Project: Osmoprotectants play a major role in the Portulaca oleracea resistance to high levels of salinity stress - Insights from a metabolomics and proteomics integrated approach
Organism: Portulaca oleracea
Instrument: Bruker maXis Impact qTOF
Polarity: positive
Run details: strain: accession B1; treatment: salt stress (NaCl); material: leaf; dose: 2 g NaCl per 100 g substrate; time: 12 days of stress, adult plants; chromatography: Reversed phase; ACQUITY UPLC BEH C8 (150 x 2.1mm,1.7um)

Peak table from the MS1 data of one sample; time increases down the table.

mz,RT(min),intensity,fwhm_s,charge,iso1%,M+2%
528.9,0.74,2.3e3,3,-,-,-
707.4,0.74,1.8e3,2,-,-,-
658.9,0.74,1.3e3,2,-,-,-
92.5,0.74,1.3e3,3,-,-,-
517.9,0.75,3.0e3,3,-,-,-
544.9,0.75,3.0e3,3,-,-,-
90.5,0.75,2.7e3,4,-,-,-
555.9,0.75,2.6e3,3,-,-,-
296.9,0.75,2.6e3,3,-,-,-
304.1,0.75,2.5e3,3,-,-,-
556.4,0.75,2.4e3,2,-,-,-
82.0,0.75,2.2e3,4,-,-,-
193.1,0.75,2.2e3,2,-,-,-
753.9,0.75,2.0e3,2,-,-,-
705.9,0.75,2.0e3,2,-,-,-
487.0,0.75,1.9e3,2,-,-,-
611.9,0.75,1.9e3,2,-,-,-
222.0,0.75,1.8e3,3,-,-,-
123.0,0.75,1.8e3,4,-,-,-
755.9,0.75,1.8e3,2,-,-,-
657.9,0.75,1.6e3,2,-,-,-
497.9,0.75,1.5e3,2,-,-,-
446.0,0.75,1.5e3,2,-,-,-
161.1,0.75,1.4e3,1,-,-,-
507.4,0.75,1.4e3,2,-,-,-
226.0,0.75,1.4e3,2,-,-,-
659.9,0.75,1.4e3,1,-,-,-
334.0,0.75,2.9e3,4,-,-,-
543.9,0.75,2.7e3,3,-,-,-
384.9,0.75,2.5e3,2,-,-,-
706.4,0.75,2.3e3,2,-,-,-
582.4,0.75,2.3e3,3,-,-,-
754.9,0.75,2.2e3,4,-,-,-
375.0,0.75,2.2e3,2,-,-,-
119.6,0.75,2.1e3,3,-,-,-
383.9,0.75,2.1e3,3,-,-,-
869.8,0.75,2.0e3,2,-,-,-
284.0,0.75,2.0e3,4,-,-,-
612.9,0.75,2.0e3,3,-,-,-
449.9,0.75,1.9e3,2,-,-,-
518.9,0.75,1.9e3,3,-,-,-
554.4,0.75,1.8e3,2,-,-,-
374.0,0.75,1.8e3,3,-,-,-
707.9,0.75,1.8e3,3,-,-,-
556.9,0.75,1.7e3,2,-,-,-
282.0,0.75,1.5e3,3,-,-,-
94.0,0.75,1.5e3,4,-,-,-
199.1,0.75,1.3e3,2,-,-,-
382.9,0.76,3.0e3,3,-,-,-
470.9,0.76,2.8e3,3,-,-,-
555.4,0.76,2.7e3,3,-,-,-
469.9,0.76,2.5e3,3,-,-,-
554.9,0.76,2.5e3,3,-,-,-
317.0,0.76,2.4e3,3,-,-,-
316.0,0.76,2.2e3,3,-,-,-
649.9,0.76,2.1e3,3,-,-,-
706.9,0.76,2.0e3,3,-,-,-
506.9,0.76,1.9e3,2,-,-,-
115.0,0.76,1.7e3,1,-,-,-
498.9,0.76,1.7e3,3,-,-,-
569.9,0.76,1.6e3,2,-,-,-
347.0,0.76,1.6e3,2,-,-,-
764.4,0.76,1.6e3,2,-,-,-
471.0,0.76,1.5e3,3,-,-,-
628.9,0.76,1.5e3,2,-,-,-
613.9,0.76,1.3e3,2,-,-,-
496.9,0.76,2.3e3,3,-,-,-
83.0,0.76,2.2e3,5,-,-,-
151.0,0.76,2.2e3,3,-,-,-
305.1,0.76,1.8e3,3,-,-,-
648.9,0.76,1.8e3,2,-,-,-
432.9,0.76,1.8e3,2,-,-,-
545.9,0.76,1.7e3,3,-,-,-
469.0,0.76,1.7e3,2,-,-,-
489.0,0.76,1.5e3,2,-,-,-
762.9,0.76,1.3e3,2,-,-,-
557.9,0.76,1.3e3,2,-,-,-
225.0,0.76,1.2e3,2,-,-,-
84.0,0.77,2.9e3,5,-,-,-
75.5,0.77,2.7e3,4,-,-,-
610.9,0.77,1.9e3,2,-,-,-
161.1,0.77,1.6e3,2,-,-,-
102.0,0.77,1.5e3,4,-,-,-
291.0,0.77,1.4e3,2,-,-,-
142.0,0.78,2.5e3,4,-,-,-
101.0,0.78,2.0e3,5,-,-,-
413.9,0.78,2.0e3,5,-,-,-
177.0,0.79,1.4e3,5,-,-,-
160.0,0.79,1.8e3,2,-,-,-
130.1,0.81,1.7e3,4,-,-,-
490.8,0.82,2.6e3,2,-,-,-
556.8,0.82,1.8e3,2,-,-,-
234.2,0.82,1.4e3,3,-,-,-
656.7,0.82,2.1e3,1,-,-,-
724.7,0.82,1.9e3,1,-,-,-
572.7,0.82,1.5e3,2,-,-,-
360.8,0.83,1.9e3,1,-,-,-
864.6,0.84,3.0e3,2,-,-,-
594.7,0.84,2.7e3,2,-,-,-
762.7,0.84,2.6e3,2,-,-,-
462.8,0.84,2.5e3,2,-,-,-
946.6,0.84,2.3e3,1,-,-,-
512.8,0.84,1.9e3,2,-,-,-
930.6,0.84,1.8e3,1,-,-,-
794.6,0.84,2.8e3,2,-,-,-
612.7,0.84,2.6e3,2,-,-,-
678.7,0.84,2.5e3,2,-,-,-
846.6,0.84,2.5e3,2,-,-,-
780.6,0.84,2.4e3,2,-,-,-
878.6,0.84,2.3e3,2,-,-,-
628.7,0.84,2.3e3,3,-,-,-
948.6,0.84,2.1e3,2,-,-,-
796.6,0.84,2.1e3,2,-,-,-
764.7,0.84,1.7e3,1,-,-,-
712.7,0.85,2.8e3,2,-,-,-
156.1,0.86,1.7e3,2,-,-,-
175.1,0.89,1.8e3,1,-,-,-
373.0,0.91,2.4e3,3,-,-,-
133.1,0.91,2.1e3,2,-,-,-
142.0,0.91,1.4e3,2,-,-,-
123.6,0.92,1.8e3,2,-,-,-
232.0,0.92,2.9e3,2,-,-,-
149.0,0.92,1.3e3,2,-,-,-
243.0,0.93,2.6e3,3,-,-,-
416.9,0.93,2.1e3,2,-,-,-
173.0,0.93,1.9e3,3,-,-,-
253.1,0.95,1.7e3,3,-,-,-
103.1,0.97,1.6e3,7,-,-,-
120.1,0.97,2.4e3,4,-,-,-
223.1,0.97,2.3e3,6,-,-,-
220.0,0.99,2.2e3,7,-,-,-
328.1,0.99,2.0e3,3,-,-,-
540.1,0.99,2.1e3,3,-,-,-
266.0,0.99,2.0e3,2,-,-,-
157.0,0.99,1.6e3,5,-,-,-
187.0,1.00,2.9e3,3,-,-,-
149.0,1.00,2.2e3,5,-,-,-
122.0,1.01,2.7e3,3,-,-,-
159.1,1.01,2.5e3,4,-,-,-
358.1,1.01,2.4e3,3,-,-,-
99.0,1.01,2.2e3,4,-,-,-
321.1,1.01,1.2e3,2,-,-,-
458.0,1.01,2.7e3,3,-,-,-
203.0,1.01,2.2e3,2,-,-,-
97.0,1.01,1.9e3,5,-,-,-
428.1,1.01,1.7e3,2,-,-,-
198.1,1.02,2.6e3,4,-,-,-
153.1,1.02,1.7e3,3,-,-,-
339.0,1.02,1.5e3,2,-,-,-
180.1,1.02,2.2e3,4,-,-,-
134.1,1.02,1.4e3,2,-,-,-
130.6,1.04,2.4e3,3,-,-,-
260.2,1.04,1.7e3,3,-,-,-
119.1,1.06,1.5e3,16,-,-,-
722.2,1.07,1.8e3,3,-,-,-
325.1,1.07,1.8e3,6,-,-,-
240.1,1.09,1.6e3,4,-,-,-
228.1,1.09,1.8e3,2,-,-,-
160.1,1.11,2.6e3,2,-,-,-
143.1,1.12,2.5e3,3,-,-,-
560.2,1.12,2.3e3,3,-,-,-
263.0,1.12,1.2e3,2,-,-,-
119.1,1.12,1.5e3,16,-,-,-
264.0,1.14,1.4e3,2,-,-,-
161.0,1.15,1.4e3,5,-,-,-
207.0,1.15,2.0e3,11,-,-,-
262.0,1.16,1.7e3,9,-,-,-
255.1,1.17,1.9e3,2,-,-,-
137.6,1.19,1.8e3,2,-,-,-
276.0,1.19,1.7e3,2,-,-,-
783.2,1.19,1.6e3,2,-,-,-
259.1,1.19,2.1e3,4,-,-,-
315.1,1.19,2.0e3,2,-,-,-
113.1,1.20,3.1e3,2,-,-,-
343.1,1.20,3.0e3,4,-,-,-
187.1,1.20,2.1e3,2,-,-,-
332.2,1.20,1.6e3,3,-,-,-
85.0,1.20,2.7e3,3,-,-,-
180.1,1.20,2.4e3,3,-,-,-
307.1,1.20,2.2e3,3,-,-,-
738.2,1.21,2.4e3,3,-,-,-
97.0,1.21,2.3e3,3,-,-,-
204.1,1.21,1.8e3,2,-,-,-
441.1,1.21,1.7e3,2,-,-,-
198.1,1.21,1.8e3,4,-,-,-
381.1,1.22,2.7e3,13,-,-,-
225.1,1.22,2.7e3,6,-,-,-
242.1,1.23,1.5e3,4,-,-,-
247.0,1.25,1.7e3,4,-,-,-
153.1,1.31,1.9e3,4,-,-,-
702.3,1.33,1.6e3,3,-,-,-
343.1,1.34,1.6e3,3,-,-,-
361.2,1.36,1.6e3,4,-,-,-
217.1,1.40,1.5e3,2,-,-,-
99.0,1.44,1.8e3,4,-,-,-
293.0,1.45,2.6e3,6,-,-,-
206.0,1.45,2.4e3,5,-,-,-
189.1,1.45,2.0e3,10,-,-,-
171.1,1.45,1.8e3,6,-,-,-
287.1,1.45,1.4e3,4,-,-,-
345.1,1.46,2.8e3,7,-,-,-
175.1,1.46,2.3e3,6,-,-,-
193.0,1.47,2.1e3,5,-,-,-
322.1,1.47,1.7e3,8,-,-,-
175.0,1.48,2.8e3,6,-,-,-
215.0,1.48,1.9e3,4,-,-,-
210.1,1.49,2.2e3,10,-,-,-
336.0,1.49,1.1e3,2,-,-,-
119.1,1.52,1.8e3,16,-,-,-
102.1,1.53,1.0e3,2,-,-,-
142.0,1.54,1.5e3,5,-,-,-
325.1,1.55,1.6e3,4,-,-,-
343.1,1.56,1.6e3,4,-,-,-
265.1,1.60,2.3e3,8,-,-,-
300.1,1.61,1.5e3,4,-,-,-
305.1,1.62,2.1e3,7,-,-,-
225.1,1.62,1.7e3,7,-,-,-
219.1,1.65,1.6e3,6,-,-,-
177.0,1.67,3.0e3,5,-,-,-
141.0,1.67,1.8e3,4,-,-,-
119.1,1.68,1.5e3,2,-,-,-
522.2,1.69,2.4e3,4,-,-,-
527.2,1.70,1.7e3,3,-,-,-
325.1,1.71,2.1e3,4,-,-,-
225.1,1.73,1.6e3,3,-,-,-
119.1,1.76,1.7e3,3,-,-,-
142.0,1.78,2.0e3,11,-,-,-
119.1,1.85,1.5e3,5,-,-,-
662.2,1.91,1.3e3,3,-,-,-
142.0,1.92,1.7e3,19,-,-,-
622.2,1.99,3.0e3,9,-,-,-
203.0,2.03,1.2e3,2,-,-,-
119.1,2.05,1.7e3,12,-,-,-
662.2,2.13,1.6e3,5,-,-,-
203.0,2.15,1.2e3,2,-,-,-
291.1,2.16,2.0e3,7,-,-,-
119.1,2.17,1.6e3,7,-,-,-
225.1,2.27,1.2e3,4,-,-,-
330.1,2.28,2.4e3,5,-,-,-
119.1,2.30,1.4e3,10,-,-,-
103.1,2.48,2.4e3,278,-,-,-
615.0,2.48,2.4e3,11,-,-,-
647.0,2.51,2.5e3,7,-,-,-
441.0,2.51,2.3e3,12,-,-,-
115.0,2.52,1.6e3,5,-,-,-
630.0,2.54,2.3e3,8,-,-,-
158.0,2.54,2.3e3,6,-,-,-
216.0,2.55,2.0e3,9,-,-,-
177.0,2.55,2.0e3,4,-,-,-
631.0,2.55,1.7e3,8,-,-,-
148.0,2.57,2.6e3,7,-,-,-
292.0,2.57,1.9e3,13,-,-,-
404.0,2.58,2.3e3,7,-,-,-
407.0,2.61,2.8e3,5,-,-,-
119.1,2.63,1.2e3,3,-,-,-
346.1,2.64,2.1e3,3,-,-,-
119.1,2.67,1.6e3,4,-,-,-
358.1,2.69,1.6e3,3,-,-,-
431.0,2.73,1.5e3,5,-,-,-
169.0,2.75,2.4e3,7,-,-,-
243.0,2.77,2.0e3,6,-,-,-
119.1,2.78,1.7e3,2,-,-,-
285.3,2.78,1.2e3,3,-,-,-
142.0,2.82,1.4e3,3,-,-,-
203.0,2.85,1.1e3,3,-,-,-
142.0,2.89,1.4e3,2,-,-,-
215.0,2.92,2.0e3,6,-,-,-
175.0,2.94,1.6e3,2,-,-,-
203.0,2.95,1.5e3,6,-,-,-
225.1,2.95,1.2e3,2,-,-,-
119.1,3.00,1.8e3,12,-,-,-
159.0,3.07,1.3e3,5,-,-,-
180.1,3.14,1.9e3,8,-,-,-
119.1,3.15,1.5e3,6,-,-,-
203.0,3.20,1.2e3,5,-,-,-
142.0,3.28,1.4e3,3,-,-,-
177.0,3.33,1.0e3,2,-,-,-
132.1,3.35,2.0e3,4,-,-,-
142.0,3.41,1.6e3,7,-,-,-
142.0,3.57,1.3e3,5,-,-,-
119.1,3.60,1.5e3,13,-,-,-
132.1,3.60,2.2e3,8,-,-,-
91.1,3.63,1.6e3,5,-,-,-
119.1,3.64,1.8e3,11,-,-,-
622.2,3.79,1.5e3,7,-,-,-
119.1,3.83,1.4e3,5,-,-,-
346.1,3.83,1.6e3,4,-,-,-
142.0,3.89,1.8e3,6,-,-,-
182.1,3.95,1.8e3,9,-,-,-
165.1,3.98,2.0e3,9,-,-,-
136.1,3.98,1.6e3,9,-,-,-
119.1,4.01,1.7e3,11,-,-,-
261.1,4.02,2.5e3,5,-,-,-
142.0,4.12,1.5e3,10,-,-,-
149.0,4.25,2.2e3,212,-,-,-
142.0,4.34,1.2e3,5,-,-,-
285.3,4.51,1.2e3,4,-,-,-
203.0,4.54,1.5e3,4,-,-,-
119.1,4.57,1.5e3,2,-,-,-
142.0,4.60,1.2e3,7,-,-,-
119.1,4.61,1.4e3,4,-,-,-
119.1,4.69,1.3e3,3,-,-,-
119.1,4.84,1.4e3,4,-,-,-
102.1,4.85,2.3e3,3,-,-,-
428.0,4.85,1.8e3,2,-,-,-
149.0,4.88,2.2e3,109,-,-,-
650.2,4.90,2.3e3,3,-,-,-
119.1,4.97,1.3e3,6,-,-,-
613.2,4.99,2.2e3,3,-,-,-
285.3,5.01,1.3e3,4,-,-,-
221.1,5.04,1.6e3,3,-,-,-
203.1,5.05,1.5e3,3,-,-,-
175.1,5.06,1.3e3,2,-,-,-
537.1,5.06,2.4e3,5,-,-,-
365.1,5.07,1.5e3,3,-,-,-
301.1,5.11,2.7e3,3,-,-,-
782.3,5.12,2.0e3,3,-,-,-
119.1,5.16,1.6e3,9,-,-,-
152.1,5.19,1.6e3,2,-,-,-
102.1,5.20,1.8e3,2,-,-,-
650.2,5.22,1.9e3,3,-,-,-
119.1,5.29,1.6e3,6,-,-,-
669.2,5.33,1.7e3,3,-,-,-
180.1,5.35,3.1e3,4,-,-,-
195.1,5.36,2.1e3,14,-,-,-
195.1,5.42,1.5e3,1,-,-,-
102.1,5.43,1.7e3,4,-,-,-
782.3,5.43,1.7e3,1,-,-,-
102.1,5.57,1.4e3,3,-,-,-
348.1,5.59,1.8e3,2,-,-,-
225.1,5.61,1.9e3,54,-,-,-
311.1,5.61,1.8e3,2,-,-,-
271.1,5.63,1.9e3,3,-,-,-
119.1,5.63,1.5e3,7,-,-,-
252.2,5.72,2.1e3,13,-,-,-
103.1,5.73,2.2e3,135,-,-,-
303.1,5.73,2.1e3,5,-,-,-
180.1,5.73,1.6e3,2,-,-,-
195.1,5.75,1.4e3,4,-,-,-
145.0,5.76,2.1e3,4,-,-,-
163.1,5.77,2.4e3,3,-,-,-
282.2,5.77,1.8e3,3,-,-,-
141.1,5.81,1.6e3,3,-,-,-
102.1,5.82,1.5e3,3,-,-,-
87.0,5.83,1.5e3,4,-,-,-
195.1,5.85,1.7e3,3,-,-,-
119.1,5.87,1.5e3,6,-,-,-
320.1,5.96,1.7e3,2,-,-,-
119.1,5.96,1.6e3,2,-,-,-
163.0,5.97,2.5e3,5,-,-,-
222.1,5.97,1.9e3,17,-,-,-
151.1,5.97,1.3e3,1,-,-,-
341.1,5.97,1.6e3,3,-,-,-
87.0,6.05,1.5e3,8,-,-,-
127.1,6.05,2.7e3,3,-,-,-
208.1,6.10,2.7e3,11,-,-,-
436.1,6.13,2.8e3,2,-,-,-
326.2,6.18,2.1e3,4,-,-,-
119.1,6.22,1.7e3,23,-,-,-
135.1,6.23,1.6e3,2,-,-,-
184.1,6.25,1.6e3,3,-,-,-
310.1,6.25,1.2e3,2,-,-,-
288.1,6.26,2.1e3,3,-,-,-
102.1,6.28,2.3e3,43,-,-,-
195.1,6.34,2.4e3,6,-,-,-
377.1,6.35,2.4e3,2,-,-,-
220.1,6.37,3.0e3,4,-,-,-
87.0,6.37,1.2e3,6,-,-,-
496.2,6.38,3.0e3,4,-,-,-
385.1,6.38,1.8e3,2,-,-,-
350.1,6.42,2.0e3,2,-,-,-
371.1,6.43,2.1e3,3,-,-,-
169.0,6.43,2.1e3,3,-,-,-
225.1,6.46,1.7e3,2,-,-,-
709.3,6.47,1.4e3,1,-,-,-
330.2,6.48,1.8e3,4,-,-,-
119.1,6.50,1.3e3,4,-,-,-
370.0,6.51,2.5e3,7,-,-,-
87.0,6.52,1.7e3,3,-,-,-
299.1,6.53,2.0e3,4,-,-,-
245.1,6.53,2.2e3,3,-,-,-
687.2,6.53,1.9e3,4,-,-,-
187.0,6.54,1.6e3,3,-,-,-
221.1,6.54,3.0e3,4,-,-,-
371.0,6.54,1.8e3,5,-,-,-
332.1,6.55,3.0e3,4,-,-,-
251.1,6.55,1.7e3,3,-,-,-
145.0,6.55,3.0e3,4,-,-,-
1003.3,6.55,2.2e3,4,-,-,-
163.1,6.56,1.9e3,3,-,-,-
119.1,6.56,1.3e3,3,-,-,-
252.2,6.58,2.9e3,10,-,-,-
102.1,6.61,1.5e3,6,-,-,-
206.0,6.63,2.7e3,3,-,-,-
390.1,6.63,1.8e3,3,-,-,-
373.1,6.64,1.8e3,3,-,-,-
395.1,6.65,1.9e3,4,-,-,-
119.1,6.66,1.8e3,15,-,-,-
87.0,6.66,1.4e3,7,-,-,-
208.1,6.71,2.0e3,3,-,-,-
